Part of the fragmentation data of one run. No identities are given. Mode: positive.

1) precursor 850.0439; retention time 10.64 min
808.002 100
850.033 37
675.977 33
431.946 25
808.992 20
584.985 16
655.972 14
244.920 13
175.982 13
319.936 12
329.950 12
266.887 11
416.929 11
258.981 10
245.934 10
275.196 10
337.938 10
340.858 10

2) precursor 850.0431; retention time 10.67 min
807.998 100
850.035 23
809.013 18
808.977 15
160.002 13
807.876 13
162.962 12
635.946 12
227.034 10
81.034 10
675.984 10
582.261 9
708.070 9
271.922 9
299.930 9
317.937 8
529.908 8
483.228 8

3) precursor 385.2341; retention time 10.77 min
385.236 100
350.776 11
340.341 10
295.280 10
195.963 9
244.125 9
191.952 8
276.997 8
338.338 8
268.119 8
269.003 8
274.899 7
342.313 7
383.106 7
383.164 7
383.321 7
345.122 6
346.863 6

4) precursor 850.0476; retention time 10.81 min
808.000 100
809.014 23
809.986 19
227.926 17
452.962 16
808.977 14
675.979 13
850.043 13
209.076 12
483.786 11
676.051 11
199.967 10
429.945 10
266.939 10
235.960 10
543.956 10
810.348 10
216.952 9

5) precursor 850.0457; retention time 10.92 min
807.998 100
808.055 31
808.981 28
850.053 18
245.934 16
337.948 13
249.897 12
617.983 12
543.948 12
346.959 12
317.931 11
694.965 11
185.949 10
493.305 10
805.212 10
392.868 10
448.851 10
584.925 10

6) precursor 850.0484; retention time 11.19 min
808.000 100
850.053 30
809.011 24
807.918 12
655.993 10
129.942 10
355.899 9
245.939 9
675.980 9
346.052 8
803.540 8
809.996 8
216.951 7
241.128 7
405.286 7
137.057 6
237.996 6
274.185 6

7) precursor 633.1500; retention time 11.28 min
633.151 100
223.073 6
371.095 5
373.076 5
615.574 5
372.101 5
478.003 5
287.011 4
208.039 4
222.132 4
628.210 4
183.061 3
224.067 3
268.992 3
372.128 3
575.407 3
572.209 3
617.567 3

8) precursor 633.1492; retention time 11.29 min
633.151 100
223.060 5
373.100 3
299.081 3
568.709 3
216.995 3
221.082 3
223.009 3
243.068 3
372.099 2
615.604 2
596.972 2
167.055 2
344.991 2
371.103 2
285.009 2
554.876 2
631.345 2

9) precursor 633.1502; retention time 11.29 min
633.150 100
358.067 6
372.096 5
180.110 4
184.884 4
374.100 4
430.062 3
324.862 3
371.228 3
301.165 3
478.423 3
508.364 3
356.075 3
373.907 3
388.986 3
361.273 2
284.995 2
341.092 2

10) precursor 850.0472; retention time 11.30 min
808.002 100
603.470 14
808.992 13
248.951 10
244.930 9
320.925 9
271.936 9
679.370 8
426.851 8
299.926 7
313.281 7
292.199 7
650.722 7
223.931 6
242.035 6
268.920 6
416.711 6
276.979 6

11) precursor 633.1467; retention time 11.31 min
633.150 100
631.550 13
297.080 11
285.017 11
184.889 10
182.895 9
352.888 9
375.091 9
546.833 9
537.704 8
565.928 8
373.089 8
305.124 7
372.106 7
374.098 7
460.886 6
544.908 6
573.028 6

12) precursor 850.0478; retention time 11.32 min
808.009 100
850.053 28
808.994 24
172.956 15
248.915 14
543.206 12
227.883 11
287.001 11
411.862 11
115.964 10
157.100 10
431.940 10
603.584 10
187.090 10
285.133 10
341.200 10
544.804 10
552.017 10

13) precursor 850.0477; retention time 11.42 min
807.999 100
850.051 29
243.941 17
246.918 17
809.000 13
295.105 11
306.990 11
339.951 11
411.179 11
218.968 10
546.256 10
583.972 10
448.171 10
564.090 10
644.290 10
655.979 10
686.443 10
97.061 9

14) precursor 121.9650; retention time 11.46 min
121.964 100
103.957 8
89.000 7
115.961 5

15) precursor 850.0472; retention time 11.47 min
808.002 100
850.050 21
543.963 14
430.182 12
669.164 9
319.934 8
524.972 7
687.508 7
348.815 7
731.412 7
480.512 7
655.972 7
677.010 7
783.862 7
323.144 6
447.958 6
480.010 6
241.942 6

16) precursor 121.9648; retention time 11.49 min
121.963 100
81.942 7
116.981 5
114.978 5

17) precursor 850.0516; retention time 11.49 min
807.994 100
850.064 33
808.994 21
246.915 16
431.970 15
675.994 14
789.033 13
807.510 12
132.060 11
227.900 11
271.944 11
328.964 11
429.945 11
681.559 10
729.930 10
693.994 10
801.802 10
121.093 9

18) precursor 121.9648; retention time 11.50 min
121.964 100
80.954 6
114.984 4

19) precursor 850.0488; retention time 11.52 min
807.996 100
850.045 16
808.990 15
564.001 11
185.952 11
297.946 10
269.170 9
314.054 8
523.975 8
590.654 7
173.011 7
254.959 7
498.758 7
366.225 7
847.402 7
339.176 6
572.592 6
807.357 6

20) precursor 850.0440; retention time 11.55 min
808.000 100
319.932 25
850.048 17
810.014 16
245.935 16
246.925 15
451.952 14
664.344 14
759.842 13
308.187 11
736.490 11
229.953 11
220.957 10
655.890 10
655.959 9
809.002 9
227.921 8
424.903 8

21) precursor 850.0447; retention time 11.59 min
807.994 100
850.048 43
543.964 18
675.986 17
739.736 15
270.928 14
547.646 14
147.003 13
808.994 12
686.439 12
315.944 12
634.947 11
655.970 11
677.887 11
245.937 10
237.966 10
246.915 10
431.945 10

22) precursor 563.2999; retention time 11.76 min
563.300 100
434.236 13
447.223 9
405.202 9
419.230 9
535.272 7
435.250 7
448.260 7
507.277 7
433.246 5
462.236 5
537.269 5
479.237 4
282.280 4
293.155 4
561.395 4
229.938 3
419.193 3

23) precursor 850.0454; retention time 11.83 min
808.000 100
155.980 11
335.121 10
321.842 9
252.944 8
809.972 8
173.995 8
499.801 8
358.919 7
359.944 7
848.507 7
403.135 7
362.807 6
313.270 6
319.932 6
528.883 6
541.956 6
209.075 6

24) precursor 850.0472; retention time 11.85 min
808.007 100
168.037 16
243.964 13
80.949 12
830.405 12
809.020 12
391.852 11
394.990 11
565.978 10
625.968 10
753.598 10
846.551 10
254.979 9
319.937 9
382.929 9
143.103 9
215.972 9
750.957 9

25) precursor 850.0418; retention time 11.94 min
807.996 100
809.015 32
807.939 23
850.052 18
245.941 17
247.041 13
183.954 12
675.974 10
716.096 10
236.961 10
244.923 9
201.063 9
452.822 9
790.980 9
194.923 8
655.956 8
469.359 8
557.759 8

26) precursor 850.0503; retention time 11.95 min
807.997 100
809.004 26
234.976 16
850.040 15
763.406 8
481.227 8
123.041 8
212.912 7
227.926 7
427.933 7
173.985 7
435.764 7
196.955 7
208.148 7
226.930 7
734.674 7
321.950 6
450.158 6

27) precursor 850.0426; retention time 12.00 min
808.004 100
179.983 15
316.948 13
342.787 11
248.918 10
252.887 10
286.035 10
184.878 9
228.941 9
299.928 9
676.014 9
850.044 9
247.930 9
441.293 9
663.602 9
808.986 9
253.975 8
285.958 8

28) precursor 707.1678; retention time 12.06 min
707.171 100
371.101 5
299.074 5
431.093 4
360.022 3
447.129 3
270.977 2
443.068 2
96.917 2
132.987 2
301.055 2
703.492 2
360.922 2
445.130 2
247.157 2
91.056 2
262.032 2
355.069 2

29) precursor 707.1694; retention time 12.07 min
707.168 100
445.126 5
579.979 4
313.734 4
446.110 3
223.070 3
357.052 3
372.100 3
429.097 3
249.876 2
228.050 2
371.114 2
405.144 2
478.006 2
298.060 2
326.153 2
165.085 2
359.031 2

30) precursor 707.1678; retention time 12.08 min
707.161 100
373.100 11
355.063 10
283.867 10
287.855 9
175.122 9
215.995 9
579.990 9
222.929 7
483.110 7
307.224 7
411.974 7
430.070 7
683.966 7
267.962 7
286.010 7
287.069 7
223.911 7

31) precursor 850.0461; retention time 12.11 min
808.003 100
850.037 23
809.008 21
245.926 19
543.953 19
80.947 15
248.912 15
506.674 13
364.159 12
453.809 12
463.196 12
212.932 11
340.945 11
606.496 10
298.931 10
431.074 10
527.242 10
359.949 9

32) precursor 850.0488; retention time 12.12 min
808.000 100
809.012 26
80.945 18
850.049 17
786.445 14
299.925 14
682.008 12
164.035 12
675.977 10
362.920 10
795.492 10
566.671 9
622.338 9
685.033 9
187.943 9
215.999 9
245.936 9
816.004 9

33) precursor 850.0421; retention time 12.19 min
808.001 100
321.922 19
809.014 16
808.935 16
675.971 14
561.503 13
810.002 13
424.092 11
435.928 11
185.946 10
228.966 10
347.125 10
456.110 10
507.750 10
638.404 10
237.968 9
299.925 9
343.199 9

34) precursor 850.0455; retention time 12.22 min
808.000 100
677.628 17
850.036 14
317.923 14
570.253 13
284.851 13
342.144 13
675.983 12
299.933 12
211.041 11
357.955 11
515.965 11
721.886 11
483.005 10
295.905 10
492.023 10
549.981 10
793.768 10

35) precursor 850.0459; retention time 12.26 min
808.004 100
809.000 24
675.982 19
807.791 15
523.947 14
208.931 11
850.051 11
243.959 11
157.934 9
690.859 9
183.063 9
164.962 8
424.881 8
378.935 8
693.980 8
299.936 8
263.227 7
295.932 7

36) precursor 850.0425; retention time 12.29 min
808.001 100
245.938 18
809.006 17
807.925 14
810.011 14
850.035 11
658.992 9
249.872 8
343.717 7
515.934 7
741.442 7
173.992 7
247.010 7
431.944 7
442.998 7
643.384 7
539.231 7
227.930 6

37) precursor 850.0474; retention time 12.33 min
808.000 100
238.008 16
214.931 15
512.266 14
212.904 14
254.970 14
459.345 14
80.947 13
547.976 13
809.003 13
236.963 12
245.931 12
248.910 12
299.922 12
739.311 12
322.930 11
524.967 11
620.284 10

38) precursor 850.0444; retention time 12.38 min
808.003 100
808.998 19
246.922 18
850.056 18
808.077 16
411.936 15
809.092 15
125.992 13
140.973 12
227.925 12
245.148 12
296.963 12
222.140 11
446.038 11
242.060 10
373.956 10
481.832 10
563.621 10

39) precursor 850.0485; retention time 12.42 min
808.008 100
850.044 25
809.061 12
288.004 10
248.930 8
255.974 8
594.903 8
124.031 7
222.039 7
420.773 7
441.991 7
451.946 7
808.998 7
393.741 7
431.908 7
675.980 7
399.052 6
378.910 6

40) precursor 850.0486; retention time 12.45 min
807.995 100
175.986 18
451.953 16
222.919 13
850.042 13
809.009 12
497.248 11
216.996 10
302.818 10
675.985 10
242.845 9
248.914 9
90.976 8
425.735 8
457.301 8
297.931 8
393.173 8
417.363 8

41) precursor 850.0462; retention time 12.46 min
807.997 100
228.909 25
809.029 19
807.910 15
245.932 14
850.052 14
245.962 13
212.912 11
177.085 10
631.889 10
635.906 10
123.043 10
319.916 9
401.177 9
112.032 8
247.920 8
254.971 8
320.908 8

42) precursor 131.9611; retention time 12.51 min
121.964 100
131.961 13
88.999 8
87.100 5
122.964 4
123.960 4

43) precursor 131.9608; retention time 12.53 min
121.964 100
98.006 13
131.960 13
103.951 9
123.853 6

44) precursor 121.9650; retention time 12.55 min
121.965 100
103.954 4
80.932 4

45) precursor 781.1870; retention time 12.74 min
781.188 100
373.102 12
693.994 9
355.072 9
223.062 8
372.117 7
225.048 7
299.057 6
302.061 6
446.113 6
736.026 5
371.091 5
445.114 5
447.151 5
312.763 4
225.023 4
409.947 4
297.071 4

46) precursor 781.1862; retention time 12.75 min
781.187 100
446.116 8
225.048 6
356.077 6
371.101 6
693.999 6
223.064 5
447.119 5
505.127 4
301.054 3
357.076 3
431.095 3
266.999 3
373.094 3
372.113 3
361.026 2
778.090 2
779.475 2

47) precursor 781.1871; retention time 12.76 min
781.194 100
371.099 11
693.992 11
299.060 11
737.031 6
298.091 5
373.099 5
297.081 5
372.098 5
286.010 5
736.038 5
301.064 4
374.102 4
225.039 4
285.005 3
442.709 3
297.114 3
430.090 3

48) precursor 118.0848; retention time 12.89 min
118.085 100
94.942 14
107.517 13

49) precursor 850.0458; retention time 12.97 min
807.989 100
850.055 38
227.926 30
675.973 19
87.032 18
809.004 16
552.982 14
234.964 13
808.726 13
338.928 13
561.970 13
228.928 12
544.962 12
191.141 12
543.963 12
176.999 11
248.908 11
615.581 11

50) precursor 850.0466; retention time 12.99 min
808.003 100
850.051 19
411.952 16
184.886 12
809.016 10
172.961 10
243.003 10
359.948 10
320.912 9
446.802 9
461.987 9
310.311 8
284.811 8
223.098 8
252.890 8
391.927 8
830.760 8
846.575 8

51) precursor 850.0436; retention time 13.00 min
807.996 100
809.008 39
245.936 17
808.099 15
675.982 13
850.040 12
300.052 11
200.962 10
441.315 10
517.146 9
422.801 9
341.923 9
359.947 9
123.042 8
627.542 8
195.959 8
427.228 8
523.182 7

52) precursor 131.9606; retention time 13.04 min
121.965 100
131.961 26
123.967 12
97.004 11
106.014 10
91.000 9
108.935 9

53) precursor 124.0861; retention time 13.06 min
124.086 100
100.948 1

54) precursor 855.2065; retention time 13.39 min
855.207 100
371.103 15
299.059 15
355.074 14
372.096 12
223.063 9
445.112 9
285.012 8
281.053 7
373.098 7
447.111 7
374.093 6
521.129 6
226.038 5
356.075 5
360.025 5
359.032 5
225.043 5

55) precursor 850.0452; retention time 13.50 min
808.002 100
675.976 19
247.933 14
355.068 14
808.995 12
809.045 12
420.160 10
655.975 10
212.904 9
479.258 9
503.081 9
246.920 8
319.937 8
428.240 8
175.987 7
339.944 7
356.075 7
371.106 7

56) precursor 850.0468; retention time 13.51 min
808.000 100
809.005 17
123.039 14
246.924 12
431.932 11
243.943 11
563.907 10
303.017 9
563.967 9
268.150 9
167.918 8
501.477 8
525.956 8
331.065 8
324.932 7
245.933 7
654.855 7
358.925 7

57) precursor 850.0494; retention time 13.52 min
807.998 100
809.007 24
850.054 17
224.060 10
212.915 9
317.940 8
391.929 8
535.885 8
364.851 8
230.926 7
356.059 7
259.174 7
291.121 6
549.517 6
553.740 6
228.911 6
413.196 6
417.772 6

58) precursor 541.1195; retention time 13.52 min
541.119 100
521.150 7
505.090 7
281.046 7
209.080 7
301.074 6
346.978 6
201.914 5
299.060 5
213.980 4
324.112 4
179.960 4
203.021 4
199.072 4
241.101 4
418.029 4
485.142 4
501.062 4

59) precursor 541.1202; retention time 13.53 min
541.124 100
301.061 13
505.108 13
539.169 8
133.973 8
284.796 7
177.083 6
303.070 6
538.531 6
137.055 5
167.059 5
509.086 5
318.794 5
372.002 5
380.941 5
521.134 5
103.056 5
287.002 5

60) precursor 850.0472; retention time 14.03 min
807.999 100
809.026 30
543.959 18
297.939 15
357.199 15
516.236 14
808.981 14
179.072 13
215.995 13
328.971 13
305.174 12
246.942 11
367.259 11
655.968 11
705.449 11
491.099 10
696.979 10
595.001 10

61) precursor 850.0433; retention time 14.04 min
807.987 100
266.926 25
850.039 24
675.974 22
319.935 21
808.097 16
605.520 16
227.912 15
248.922 15
451.949 15
809.002 15
300.111 14
167.942 14
223.089 14
190.907 13
123.031 12
147.056 12
223.938 12

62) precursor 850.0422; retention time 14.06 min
807.999 100
850.052 37
809.000 23
194.014 19
120.026 14
543.970 13
581.290 13
317.874 13
808.088 13
245.942 12
243.947 12
248.922 12
847.635 12
174.997 11
207.110 11
249.903 11
193.072 10
185.984 9

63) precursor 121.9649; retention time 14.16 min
121.965 100
118.514 2

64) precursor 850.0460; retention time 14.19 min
808.008 100
433.918 18
542.985 17
629.790 16
543.961 13
694.013 13
507.059 12
809.016 12
253.083 11
655.966 11
658.711 11
423.197 10
233.968 10
408.209 10
486.188 10
256.967 9
285.923 9
372.175 9

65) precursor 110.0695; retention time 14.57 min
110.070 100
108.517 34
98.001 14
106.517 13
99.511 10

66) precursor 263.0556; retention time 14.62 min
181.003 100
204.020 61
144.982 43
183.002 24
191.002 23
162.989 22
206.012 19
182.009 19
121.966 19
131.961 15
149.973 14
146.980 12
163.124 11
123.960 10
139.972 9
120.978 6
218.015 6
150.975 6

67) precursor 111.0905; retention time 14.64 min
97.009 100
88.004 94
111.090 75
106.014 50
98.005 39
89.003 27
109.016 9
83.995 8
80.001 7
100.942 7
107.012 7
79.000 7
100.867 6
82.935 6
101.098 6
100.048 4

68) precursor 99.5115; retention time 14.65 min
97.009 100
88.003 24
98.007 20
89.002 16
78.998 7
82.064 4

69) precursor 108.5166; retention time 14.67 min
98.013 100
97.009 22
107.015 11
79.000 10
98.953 8
85.007 7
106.015 7
88.004 5
96.011 5
91.939 5
98.994 3
99.855 3

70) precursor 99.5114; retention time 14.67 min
97.009 100
88.004 47
98.007 23
89.002 11
78.999 7
83.996 5
87.898 2

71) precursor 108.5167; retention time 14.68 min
98.013 100
87.004 43
97.010 13
80.932 12
86.006 11
88.004 11
99.948 7
105.014 6
89.007 5
100.011 5
89.951 5
85.057 4
106.016 3

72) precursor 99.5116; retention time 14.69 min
97.009 100
88.003 50
89.001 33
98.006 18
79.995 10
78.998 10
91.000 3
96.988 3
93.035 2
96.010 2

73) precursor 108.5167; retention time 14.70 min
87.004 100
98.012 47
96.010 34
97.007 23
80.930 14
88.004 13
77.999 6
88.951 6
101.899 6
98.943 5
107.013 5
89.910 3
106.012 3

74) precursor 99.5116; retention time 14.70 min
97.009 100
88.004 55
98.007 29
89.001 22
87.004 21
78.999 10
92.947 7
97.135 5
94.030 5
96.011 5
95.988 4

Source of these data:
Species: Citrus sinensis
Acquired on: maXis 4G
Study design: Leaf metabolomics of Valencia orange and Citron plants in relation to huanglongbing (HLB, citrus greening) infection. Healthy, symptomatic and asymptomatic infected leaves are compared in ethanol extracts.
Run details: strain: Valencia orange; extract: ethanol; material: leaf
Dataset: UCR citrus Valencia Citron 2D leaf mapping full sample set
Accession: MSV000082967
